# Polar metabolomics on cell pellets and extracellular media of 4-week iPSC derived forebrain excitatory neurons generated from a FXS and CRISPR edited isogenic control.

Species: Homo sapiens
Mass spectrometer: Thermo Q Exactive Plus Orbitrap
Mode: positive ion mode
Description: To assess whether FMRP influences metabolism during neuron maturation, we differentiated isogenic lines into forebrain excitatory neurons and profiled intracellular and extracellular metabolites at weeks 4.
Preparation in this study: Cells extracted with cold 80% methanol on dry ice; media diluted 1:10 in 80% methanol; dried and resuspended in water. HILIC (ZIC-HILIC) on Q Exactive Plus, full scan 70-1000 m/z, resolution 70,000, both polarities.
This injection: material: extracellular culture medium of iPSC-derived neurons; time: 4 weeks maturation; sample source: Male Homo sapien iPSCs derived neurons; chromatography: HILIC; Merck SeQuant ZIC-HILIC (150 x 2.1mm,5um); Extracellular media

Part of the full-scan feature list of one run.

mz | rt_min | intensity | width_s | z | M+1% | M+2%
778.284 | 2.33 | 1.7e5 | 7 | - | - | -
183.102 | 2.33 | 1.2e5 | 20 | - | - | -
713.234 | 2.33 | 1.1e5 | 9 | - | - | -
272.258 | 2.33 | 1.0e5 | 6 | - | - | -
137.096 | 2.33 | 9.9e4 | 7 | - | - | -
383.218 | 2.33 | 9.6e4 | 17 | - | - | -
430.169 | 2.33 | 9.2e4 | 7 | - | - | -
358.243 | 2.35 | 3.2e5 | 10 | - | - | -
172.133 | 2.35 | 3.1e5 | 38 | - | - | -
314.217 | 2.35 | 2.8e5 | 9 | - | - | -
193.144 | 2.35 | 2.5e5 | 13 | - | - | -
289.249 | 2.35 | 1.1e5 | 7 | - | - | -
198.185 | 2.35 | 1.1e5 | 10 | - | - | -
550.629 | 2.35 | 8.0e4 | 11 | - | - | -
200.128 | 2.37 | 6.6e5 | 10 | - | - | -
343.295 | 2.37 | 5.5e5 | 9 | 1 | 21 | -
388.254 | 2.37 | 5.1e5 | 9 | - | - | -
869.238 | 2.37 | 3.5e5 | 7 | - | - | -
165.031 | 2.37 | 3.3e5 | 11 | - | - | -
239.106 | 2.37 | 3.3e5 | 7 | - | - | -
462.212 | 2.37 | 3.2e5 | 10 | 1 | 35 | -
434.181 | 2.37 | 3.1e5 | 10 | - | - | -
202.144 | 2.37 | 2.9e5 | 11 | - | - | -
374.220 | 2.37 | 2.8e5 | 7 | - | - | -
358.186 | 2.37 | 2.6e5 | 9 | - | - | -
347.104 | 2.37 | 1.8e5 | 6 | - | - | -
297.191 | 2.37 | 1.7e5 | 9 | - | - | -
279.170 | 2.37 | 1.6e5 | 10 | - | - | -
228.086 | 2.37 | 1.5e5 | 11 | - | - | -
95.086 | 2.37 | 1.5e5 | 30 | - | - | -
321.173 | 2.37 | 1.4e5 | 7 | - | - | -
486.139 | 2.37 | 7.9e4 | 6 | - | - | -
295.157 | 2.40 | 7.5e5 | 7 | - | - | -
331.130 | 2.40 | 6.3e5 | 9 | - | - | -
417.154 | 2.40 | 4.3e5 | 9 | - | - | -
816.249 | 2.40 | 3.0e5 | 6 | - | - | -
891.220 | 2.40 | 2.4e5 | 7 | - | - | -
240.123 | 2.40 | 2.4e5 | 11 | - | - | -
354.205 | 2.40 | 2.2e5 | 9 | - | - | -
206.058 | 2.40 | 1.7e5 | 7 | - | - | -
182.058 | 2.40 | 1.2e5 | 7 | - | - | -
539.164 | 2.40 | 1.2e5 | 21 | - | - | -
223.064 | 2.40 | 9.8e4 | 20 | - | - | -
163.112 | 2.40 | 9.7e4 | 13 | - | - | -
245.186 | 2.42 | 3.6e5 | 9 | - | - | -
212.165 | 2.42 | 3.3e5 | 7 | - | - | -
759.223 | 2.42 | 3.0e5 | 74 | - | - | -
441.128 | 2.42 | 2.7e5 | 7 | - | - | -
165.113 | 2.42 | 2.1e5 | 24 | - | - | -
230.175 | 2.42 | 1.8e5 | 7 | - | - | -
158.118 | 2.42 | 1.8e5 | 17 | - | - | -
131.086 | 2.42 | 1.6e5 | 146 | - | - | -
253.165 | 2.42 | 1.4e5 | 7 | - | - | -
327.201 | 2.42 | 1.4e5 | 7 | - | - | -
313.176 | 2.42 | 1.3e5 | 16 | - | - | -
149.096 | 2.42 | 9.1e4 | 16 | - | - | -
151.112 | 2.42 | 6.2e4 | 11 | - | - | -
283.175 | 2.45 | 6.4e5 | 7 | - | - | -
460.159 | 2.45 | 5.6e5 | 10 | 1 | 19 | -
460.218 | 2.45 | 3.0e5 | 6 | - | - | -
221.170 | 2.45 | 2.9e5 | 7 | - | - | -
188.071 | 2.45 | 2.5e5 | 6 | - | - | -
265.155 | 2.45 | 2.4e5 | 9 | - | - | -
225.999 | 2.45 | 2.1e5 | 6 | - | - | -
171.186 | 2.45 | 2.0e5 | 26 | - | - | -
297.102 | 2.45 | 1.8e5 | 7 | - | - | -
362.253 | 2.45 | 1.7e5 | 9 | - | - | -
265.129 | 2.45 | 1.4e5 | 13 | - | - | -
198.113 | 2.45 | 1.2e5 | 14 | - | - | -
220.133 | 2.45 | 1.1e5 | 57 | - | - | -
154.123 | 2.45 | 1.0e5 | 19 | - | - | -
286.165 | 2.45 | 7.1e4 | 11 | - | - | -
239.139 | 2.47 | 6.6e5 | 14 | 1 | 17 | -
361.112 | 2.47 | 6.1e5 | 6 | - | - | -
256.175 | 2.47 | 5.0e5 | 6 | - | - | -
233.120 | 2.47 | 4.7e5 | 7 | - | - | -
231.170 | 2.47 | 4.2e5 | 7 | - | - | -
453.344 | 2.47 | 3.1e5 | 7 | - | - | -
118.032 | 2.47 | 2.5e5 | 10 | - | - | -
484.166 | 2.47 | 2.5e5 | 9 | - | - | -
188.128 | 2.47 | 2.3e5 | 43 | - | - | -
138.049 | 2.47 | 2.1e5 | 6 | - | - | -
126.092 | 2.47 | 2.0e5 | 17 | - | - | -
198.149 | 2.47 | 1.9e5 | 7 | - | - | -
155.070 | 2.47 | 1.7e5 | 7 | - | - | -
274.165 | 2.47 | 1.6e5 | 9 | - | - | -
166.050 | 2.47 | 1.5e5 | 7 | - | - | -
195.088 | 2.47 | 1.4e5 | 11 | - | - | -
220.097 | 2.47 | 1.4e5 | 7 | - | - | -
201.160 | 2.47 | 1.4e5 | 11 | - | - | -
216.159 | 2.47 | 1.4e5 | 9 | - | - | -
187.144 | 2.47 | 1.2e5 | 27 | - | - | -
180.102 | 2.47 | 1.2e5 | 36 | - | - | -
176.107 | 2.47 | 8.7e4 | 11 | - | - | -
168.102 | 2.47 | 8.4e4 | 33 | - | - | -
107.086 | 2.47 | 8.1e4 | 16 | - | - | -
213.160 | 2.47 | 7.3e4 | 17 | - | - | -
354.145 | 2.49 | 6.9e5 | 10 | 1 | 27 | -
402.212 | 2.49 | 6.0e5 | 6 | - | - | -
189.094 | 2.49 | 5.6e5 | 9 | - | - | -
340.260 | 2.49 | 4.8e5 | 10 | - | - | -
194.118 | 2.49 | 2.7e5 | 84 | - | - | -
123.041 | 2.49 | 2.7e5 | 45 | - | - | -
194.081 | 2.49 | 2.4e5 | 6 | - | - | -
155.118 | 2.49 | 2.3e5 | 18 | - | - | -
244.098 | 2.49 | 2.1e5 | 16 | - | - | -
566.131 | 2.49 | 2.0e5 | 9 | - | - | -
266.139 | 2.49 | 1.5e5 | 11 | - | - | -
216.123 | 2.49 | 1.5e5 | 9 | - | - | -
133.086 | 2.49 | 1.4e5 | 30 | - | - | -
128.954 | 2.49 | 1.3e5 | 16 | - | - | -
887.248 | 2.49 | 1.2e5 | 9 | - | - | -
156.102 | 2.49 | 1.0e5 | 40 | - | - | -
169.134 | 2.49 | 1.0e5 | 26 | - | - | -
143.118 | 2.49 | 9.1e4 | 17 | - | - | -
563.222 | 2.49 | 9.0e4 | 9 | - | - | -
167.107 | 2.49 | 7.9e4 | 20 | - | - | -
218.139 | 2.49 | 7.6e4 | 9 | - | - | -
283.166 | 2.49 | 7.2e4 | 13 | - | - | -
180.113 | 2.49 | 6.8e4 | 9 | - | - | -
158.154 | 2.52 | 6.4e5 | 75 | - | - | -
177.113 | 2.52 | 1.9e5 | 44 | - | - | -
296.135 | 2.52 | 1.7e5 | 16 | - | - | -
118.123 | 2.52 | 1.5e5 | 40 | - | - | -
85.040 | 2.52 | 1.4e5 | 63 | - | - | -
120.102 | 2.52 | 1.3e5 | 38 | - | - | -
228.123 | 2.52 | 1.1e5 | 33 | - | - | -
140.107 | 2.52 | 1.1e5 | 90 | - | - | -
388.342 | 2.52 | 1.0e5 | 44 | - | - | -
272.186 | 2.52 | 8.7e4 | 20 | - | - | -
184.108 | 2.52 | 7.9e4 | 9 | - | - | -
95.061 | 2.54 | 5.9e5 | 28 | - | - | -
265.112 | 2.54 | 3.0e5 | 17 | - | - | -
84.081 | 2.54 | 2.7e5 | 144 | - | - | -
146.154 | 2.54 | 1.1e5 | 7 | - | - | -
150.066 | 2.54 | 8.8e4 | 27 | - | - | -
128.144 | 2.54 | 8.0e4 | 27 | - | - | -
212.091 | 2.56 | 1.5e5 | 6 | - | - | -
281.107 | 2.56 | 1.2e5 | 23 | - | - | -
185.092 | 2.56 | 1.1e5 | 100 | - | - | -
194.104 | 2.56 | 6.7e4 | 9 | - | - | -
190.098 | 2.56 | 6.4e4 | 13 | - | - | -
403.110 | 2.59 | 3.9e5 | 38 | - | - | -
144.048 | 2.59 | 3.9e5 | 17 | - | - | -
98.097 | 2.59 | 3.9e5 | 149 | - | - | -
112.051 | 2.59 | 2.3e5 | 33 | - | - | -
168.113 | 2.59 | 1.5e5 | 73 | - | - | -
161.082 | 2.59 | 1.3e5 | 53 | - | - | -
176.093 | 2.59 | 9.9e4 | 40 | - | - | -
463.110 | 2.59 | 9.9e4 | 41 | - | - | -
104.107 | 2.61 | 7.6e5 | 41 | - | - | -
136.087 | 2.61 | 7.0e5 | 20 | - | - | -
227.175 | 2.61 | 4.7e5 | 23 | - | - | -
163.098 | 2.61 | 4.0e5 | 83 | - | - | -
152.082 | 2.61 | 3.5e5 | 73 | - | - | -
87.056 | 2.61 | 2.6e5 | 77 | - | - | -
174.149 | 2.61 | 1.8e5 | 34 | - | - | -
157.097 | 2.61 | 1.7e5 | 136 | - | - | -
212.149 | 2.61 | 1.3e5 | 14 | - | - | -
151.087 | 2.61 | 1.3e5 | 96 | - | - | -
229.119 | 2.61 | 1.2e5 | 16 | - | - | -
204.124 | 2.61 | 1.1e5 | 33 | - | - | -
140.038 | 2.61 | 1.0e5 | 51 | - | - | -
124.112 | 2.61 | 9.9e4 | 23 | - | - | -
124.040 | 2.61 | 8.3e4 | 11 | - | - | -
158.093 | 2.61 | 7.6e4 | 10 | - | - | -
88.799 | 2.61 | 7.5e4 | 9 | - | - | -
100.025 | 2.64 | 4.0e5 | 43 | - | - | -
154.098 | 2.64 | 3.4e5 | 79 | - | - | -
330.060 | 2.64 | 3.1e5 | 41 | - | - | -
478.079 | 2.64 | 2.8e5 | 47 | - | - | -
194.085 | 2.64 | 2.4e5 | 38 | - | - | -
117.103 | 2.64 | 2.0e5 | 128 | - | - | -
169.097 | 2.64 | 1.2e5 | 21 | - | - | -
400.360 | 2.64 | 1.2e5 | 9 | - | - | -
111.067 | 2.64 | 1.1e5 | 58 | - | - | -
255.145 | 2.64 | 1.1e5 | 21 | - | - | -
228.086 | 2.64 | 1.1e5 | 26 | - | - | -
138.055 | 2.64 | 1.0e5 | 9 | - | - | -
209.103 | 2.64 | 8.5e4 | 13 | - | - | -
532.439 | 2.64 | 7.3e4 | 16 | - | - | -
844.162 | 2.66 | 1.8e5 | 50 | - | - | -
113.082 | 2.66 | 7.5e4 | 7 | - | - | -
207.101 | 2.68 | 7.2e5 | 24 | - | - | -
129.102 | 2.68 | 5.5e5 | 87 | - | - | -
181.026 | 2.68 | 4.8e5 | 13 | - | - | -
138.066 | 2.68 | 3.6e5 | 89 | - | - | -
175.098 | 2.68 | 2.8e5 | 68 | - | - | -
125.108 | 2.68 | 2.7e5 | 104 | - | - | -
99.092 | 2.68 | 2.4e5 | 99 | - | - | -
117.074 | 2.68 | 1.5e5 | 48 | - | - | -
155.082 | 2.68 | 1.5e5 | 43 | - | - | -
191.093 | 2.68 | 1.5e5 | 43 | - | - | -
198.053 | 2.68 | 1.4e5 | 14 | - | - | -
142.061 | 2.68 | 1.3e5 | 67 | - | - | -
122.097 | 2.68 | 1.2e5 | 37 | - | - | -
399.846 | 2.68 | 1.2e5 | 14 | - | - | -
391.284 | 2.68 | 1.2e5 | 74 | - | - | -
117.066 | 2.68 | 1.2e5 | 91 | - | - | -
150.078 | 2.68 | 1.1e5 | 68 | - | - | -
